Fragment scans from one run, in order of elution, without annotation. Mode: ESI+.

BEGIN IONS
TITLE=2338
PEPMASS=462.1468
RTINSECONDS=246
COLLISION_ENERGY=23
173.1199 727
105.0839 947
72.9789 999
60.0137 763
END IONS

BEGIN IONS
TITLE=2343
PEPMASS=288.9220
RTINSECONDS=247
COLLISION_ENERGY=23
277.9381 677
256.2634 790
225.9976 714
168.8289 684
93.9411 716
90.9766 999
70.0229 666
END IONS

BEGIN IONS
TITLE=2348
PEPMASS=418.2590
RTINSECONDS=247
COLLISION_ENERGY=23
301.8050 838
242.1374 868
203.0481 999
194.9357 904
END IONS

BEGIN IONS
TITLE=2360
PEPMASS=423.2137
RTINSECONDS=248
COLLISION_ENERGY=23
423.2141 999
183.0730 58
137.1170 54
125.9129 53
99.0849 57
85.8742 49
73.9092 64
END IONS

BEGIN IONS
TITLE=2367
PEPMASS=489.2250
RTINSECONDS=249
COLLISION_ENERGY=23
489.2240 999
473.5566 46
418.9987 54
355.6516 47
343.8382 43
320.8174 52
267.1229 94
106.8684 46
90.0963 52
54.9014 47
END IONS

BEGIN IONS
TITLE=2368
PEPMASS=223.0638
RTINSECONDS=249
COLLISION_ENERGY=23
223.0639 999
207.0329 104
169.1669 94
77.9919 106
67.0543 94
64.9479 98
END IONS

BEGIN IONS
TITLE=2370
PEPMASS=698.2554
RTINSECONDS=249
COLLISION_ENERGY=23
571.7034 512
557.9982 548
369.1235 712
299.0612 593
295.1043 702
239.0950 999
157.0549 475
139.9716 492
END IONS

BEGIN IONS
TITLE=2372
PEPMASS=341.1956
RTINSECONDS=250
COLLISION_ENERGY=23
173.0960 999
58.9043 776
END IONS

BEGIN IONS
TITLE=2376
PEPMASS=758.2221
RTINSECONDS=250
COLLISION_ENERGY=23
503.1069 514
429.0881 591
415.0363 367
359.0287 371
355.0701 388
341.0182 99
299.0616 999
281.0513 289
239.0945 169
221.0839 153
END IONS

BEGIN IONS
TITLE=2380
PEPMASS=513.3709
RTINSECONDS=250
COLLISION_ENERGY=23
513.3712 164
309.0076 27
247.1748 34
184.0733 999
109.0893 28
56.9519 26
END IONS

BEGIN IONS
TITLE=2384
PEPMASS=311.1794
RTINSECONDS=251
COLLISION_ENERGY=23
226.0632 642
211.0779 651
181.1008 722
159.9378 628
139.1572 640
107.0492 657
105.0697 999
87.9799 653
78.9872 619
END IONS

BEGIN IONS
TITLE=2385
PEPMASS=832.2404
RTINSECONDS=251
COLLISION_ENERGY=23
744.5790 100
503.1077 97
429.0894 229
415.0363 208
355.0701 999
299.0628 320
281.0512 148
239.0951 271
221.0852 222
149.0454 97
END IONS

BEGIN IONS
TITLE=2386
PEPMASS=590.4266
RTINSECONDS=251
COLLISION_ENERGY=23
590.4303 790
573.4004 905
297.8843 658
230.9352 617
178.9564 608
177.1124 905
133.0864 999
89.0597 665
END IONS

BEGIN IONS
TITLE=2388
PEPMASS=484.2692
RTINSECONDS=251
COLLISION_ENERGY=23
484.2758 999
258.7156 284
210.0269 272
179.2151 280
70.9389 272
END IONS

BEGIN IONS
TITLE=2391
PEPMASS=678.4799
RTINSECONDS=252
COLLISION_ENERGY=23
661.4503 587
557.2161 469
486.7937 424
184.0718 374
182.2003 367
133.0859 999
89.0597 736
END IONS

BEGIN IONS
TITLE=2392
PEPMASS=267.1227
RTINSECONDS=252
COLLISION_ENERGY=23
267.2289 36
267.2115 47
267.1952 97
267.1759 40
267.1227 999
END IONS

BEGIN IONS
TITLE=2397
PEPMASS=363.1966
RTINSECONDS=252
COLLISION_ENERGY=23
330.6598 822
178.8076 827
95.0856 999
58.0016 954
END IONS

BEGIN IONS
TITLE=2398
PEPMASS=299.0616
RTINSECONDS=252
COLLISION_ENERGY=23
299.0609 917
253.1952 999
225.1279 813
125.8975 596
END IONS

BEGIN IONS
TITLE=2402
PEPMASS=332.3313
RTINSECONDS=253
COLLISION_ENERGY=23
332.3312 999
243.6240 45
187.8119 39
118.5255 44
109.3181 40
89.2270 43
81.7755 42
67.3595 44
51.5658 44
50.5421 48
END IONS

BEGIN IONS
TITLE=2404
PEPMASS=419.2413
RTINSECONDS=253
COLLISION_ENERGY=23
419.2400 999
389.2752 50
363.1715 81
351.1010 50
306.2861 48
220.8727 46
130.9208 50
118.8627 53
99.9328 47
52.0256 47
END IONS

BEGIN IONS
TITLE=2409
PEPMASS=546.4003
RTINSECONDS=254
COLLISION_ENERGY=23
529.3722 662
503.2143 253
485.2021 629
460.3931 286
403.2328 370
207.9977 338
185.9911 277
184.0729 999
167.9796 855
133.0859 293
END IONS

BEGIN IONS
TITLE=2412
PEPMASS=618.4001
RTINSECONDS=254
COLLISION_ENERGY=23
540.7816 673
365.6933 704
260.2222 694
189.8005 600
184.0736 999
115.8771 576
93.9572 753
END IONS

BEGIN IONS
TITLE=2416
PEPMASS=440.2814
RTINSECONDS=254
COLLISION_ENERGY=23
412.2660 264
359.3662 261
311.1304 999
88.1237 234
87.9596 233
53.0668 243
END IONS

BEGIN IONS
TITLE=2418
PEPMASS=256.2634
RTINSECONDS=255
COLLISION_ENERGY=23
256.2633 999
END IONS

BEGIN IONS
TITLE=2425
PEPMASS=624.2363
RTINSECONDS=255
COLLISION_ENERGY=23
373.8891 349
369.1226 495
348.8703 330
184.0736 999
END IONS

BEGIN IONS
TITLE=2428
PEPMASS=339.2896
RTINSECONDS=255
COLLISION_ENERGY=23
339.2893 999
318.9661 51
244.1812 57
237.0263 50
157.9395 56
END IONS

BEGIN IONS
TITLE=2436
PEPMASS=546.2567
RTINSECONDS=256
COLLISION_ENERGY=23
546.2563 999
529.3755 13
508.3250 9
485.2025 27
302.8867 9
207.9988 10
184.0734 43
169.9021 9
167.9794 18
128.8719 9
END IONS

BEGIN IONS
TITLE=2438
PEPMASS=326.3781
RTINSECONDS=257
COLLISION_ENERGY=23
326.3781 999
261.7059 28
170.0033 22
116.0519 24
97.0524 22
76.9136 24
51.9638 21
END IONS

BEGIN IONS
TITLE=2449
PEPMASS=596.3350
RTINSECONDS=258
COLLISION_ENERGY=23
596.3344 86
535.1763 41
532.1824 35
184.0733 999
86.0792 38
END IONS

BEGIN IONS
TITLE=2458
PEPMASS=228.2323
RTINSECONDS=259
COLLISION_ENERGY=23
228.2321 999
228.0653 15
END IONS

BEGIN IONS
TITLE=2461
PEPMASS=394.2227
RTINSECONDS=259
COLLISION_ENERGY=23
126.8473 999
99.0984 873
50.9123 956
END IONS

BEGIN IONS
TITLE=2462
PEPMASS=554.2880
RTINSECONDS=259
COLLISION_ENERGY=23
506.0257 32
413.3032 68
413.2684 999
291.7025 40
226.1389 37
170.8421 33
140.0489 38
99.9485 32
95.0854 33
70.1011 34
END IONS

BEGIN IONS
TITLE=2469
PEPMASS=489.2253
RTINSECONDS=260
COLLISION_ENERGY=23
489.2252 999
446.2365 130
END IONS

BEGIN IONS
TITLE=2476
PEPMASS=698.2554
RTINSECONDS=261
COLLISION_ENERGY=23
652.7614 311
552.1552 292
369.1219 362
343.6767 307
295.1034 999
239.0951 522
221.0849 417
178.2241 290
118.8562 265
77.0540 266
END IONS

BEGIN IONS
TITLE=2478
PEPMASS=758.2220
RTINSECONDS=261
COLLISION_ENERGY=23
503.1083 487
429.0891 558
415.0364 353
359.0284 313
355.0704 317
299.0617 999
295.1041 113
281.0510 223
239.0954 167
221.0854 105
END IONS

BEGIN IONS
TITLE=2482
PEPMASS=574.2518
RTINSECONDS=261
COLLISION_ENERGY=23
574.2510 999
528.2463 135
506.2655 31
463.2209 82
345.9567 14
185.0764 22
184.0733 59
174.0559 14
167.9793 19
72.9215 13
END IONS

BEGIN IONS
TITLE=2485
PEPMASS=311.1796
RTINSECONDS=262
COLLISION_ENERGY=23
311.1808 999
219.1168 774
201.9960 629
112.0472 611
107.0491 522
105.0699 823
91.0544 816
58.0155 506
END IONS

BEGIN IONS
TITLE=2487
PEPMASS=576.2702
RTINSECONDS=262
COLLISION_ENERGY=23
576.2673 705
533.2268 999
506.8762 46
487.2224 98
435.2503 439
413.2675 101
376.3466 59
184.0733 47
164.0083 364
120.9664 55
END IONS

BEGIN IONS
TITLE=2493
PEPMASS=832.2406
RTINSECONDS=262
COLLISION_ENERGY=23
503.1099 103
429.0891 213
359.0300 82
355.0704 999
300.9922 70
299.0616 256
281.0522 130
239.0956 197
221.0851 80
149.0445 79
END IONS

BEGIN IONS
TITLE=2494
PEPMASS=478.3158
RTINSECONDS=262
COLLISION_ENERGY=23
337.2726 999
244.8503 574
51.0127 444
END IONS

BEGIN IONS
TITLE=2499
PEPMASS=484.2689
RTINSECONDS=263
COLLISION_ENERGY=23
484.2745 999
440.3995 166
319.5248 150
240.3527 157
240.2086 152
191.6304 167
172.6273 154
END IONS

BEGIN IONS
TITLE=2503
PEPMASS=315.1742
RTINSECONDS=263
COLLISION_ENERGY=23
132.9986 988
131.0229 927
107.8579 999
90.9237 869
61.9292 922
END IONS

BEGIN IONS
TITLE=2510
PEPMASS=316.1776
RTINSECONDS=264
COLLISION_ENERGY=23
298.3107 999
157.6441 67
138.5331 55
76.5111 66
70.3224 78
65.6797 64
63.2253 64
60.0444 257
56.7126 61
56.5223 81
END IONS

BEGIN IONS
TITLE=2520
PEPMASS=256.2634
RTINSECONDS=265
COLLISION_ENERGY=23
256.2632 999
END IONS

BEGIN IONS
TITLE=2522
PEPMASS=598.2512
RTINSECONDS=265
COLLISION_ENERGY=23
598.2509 999
587.3293 23
552.2452 125
530.2650 38
487.2217 88
318.1949 21
281.9836 22
236.7399 21
184.0733 39
74.9689 22
END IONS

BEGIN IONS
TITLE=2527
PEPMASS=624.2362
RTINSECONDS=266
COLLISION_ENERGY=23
619.1138 82
608.3408 89
429.0923 79
239.9872 81
185.0764 134
184.8788 102
184.0733 999
172.1038 77
136.8262 73
END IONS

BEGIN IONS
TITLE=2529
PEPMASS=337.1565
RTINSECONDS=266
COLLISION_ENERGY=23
337.1562 999
334.7109 54
310.1033 51
196.0174 62
END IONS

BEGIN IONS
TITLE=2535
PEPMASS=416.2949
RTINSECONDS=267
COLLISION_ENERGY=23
100.4732 946
93.7128 999
89.5130 767
89.4740 928
78.4605 825
56.3588 790
52.2456 812
END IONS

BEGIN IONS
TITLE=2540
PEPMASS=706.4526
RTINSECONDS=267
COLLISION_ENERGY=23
567.4368 227
421.8341 261
413.6831 207
408.3620 263
259.1700 999
202.0886 410
195.0216 251
184.0739 239
102.0730 222
88.9785 244
END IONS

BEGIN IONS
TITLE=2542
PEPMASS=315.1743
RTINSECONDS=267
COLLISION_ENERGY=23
299.3141 999
298.3099 364
297.1966 258
202.0654 469
111.0535 303
65.0918 272
60.0443 316
END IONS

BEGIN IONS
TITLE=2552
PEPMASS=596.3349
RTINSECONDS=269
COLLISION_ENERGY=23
596.3365 125
536.8306 30
467.4846 31
381.6734 29
358.0311 28
289.7593 32
209.8408 30
184.0733 999
179.0051 29
105.0698 144
END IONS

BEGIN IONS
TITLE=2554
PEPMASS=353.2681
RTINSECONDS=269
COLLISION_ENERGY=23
353.2675 999
261.2220 40
252.1921 45
235.0647 50
214.1483 46
150.8662 53
76.0045 41
60.0360 44
END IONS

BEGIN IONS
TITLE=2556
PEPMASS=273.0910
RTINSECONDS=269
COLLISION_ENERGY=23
273.2209 28
273.1848 13
273.0909 999
END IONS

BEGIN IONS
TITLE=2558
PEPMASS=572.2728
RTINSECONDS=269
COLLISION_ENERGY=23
572.2723 649
555.4110 26
286.1056 16
184.0733 999
167.9796 18
159.8895 14
155.9722 15
126.1210 15
END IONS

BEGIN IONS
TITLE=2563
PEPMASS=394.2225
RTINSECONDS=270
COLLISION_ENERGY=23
311.8741 983
109.8619 999
90.9767 935
81.0666 873
59.0873 818
END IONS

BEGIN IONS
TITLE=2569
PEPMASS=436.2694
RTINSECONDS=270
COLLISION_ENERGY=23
375.2219 999
358.2675 921
227.2300 955
127.0467 962
86.8980 886
81.8937 879
58.0370 899
END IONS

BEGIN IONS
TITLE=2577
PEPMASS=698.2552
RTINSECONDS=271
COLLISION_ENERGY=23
592.7902 429
535.1713 466
388.0891 414
369.1217 574
299.0624 418
295.1046 636
239.0948 999
225.0425 482
221.0848 757
184.0737 674
END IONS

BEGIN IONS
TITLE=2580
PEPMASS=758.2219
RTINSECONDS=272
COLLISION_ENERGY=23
503.1069 503
429.0886 582
415.0367 364
359.0287 295
355.0698 372
299.0615 999
295.1037 105
281.0508 195
239.0954 137
221.0846 123
END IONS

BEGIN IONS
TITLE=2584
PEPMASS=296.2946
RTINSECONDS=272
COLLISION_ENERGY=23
296.2950 999
200.1017 52
66.9217 54
53.9315 58
END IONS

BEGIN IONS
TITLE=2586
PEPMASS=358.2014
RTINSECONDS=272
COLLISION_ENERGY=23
67.0162 999
END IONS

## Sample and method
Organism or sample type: Homo sapiens
Mass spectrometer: Thermo Orbitrap Exploris 240
Sample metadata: time: 24 hours post infection; material: cultured fibroblast cells; strain: HFF-hTERT fibroblasts; treatment: mock infection; infection status: Uninfected
Dataset: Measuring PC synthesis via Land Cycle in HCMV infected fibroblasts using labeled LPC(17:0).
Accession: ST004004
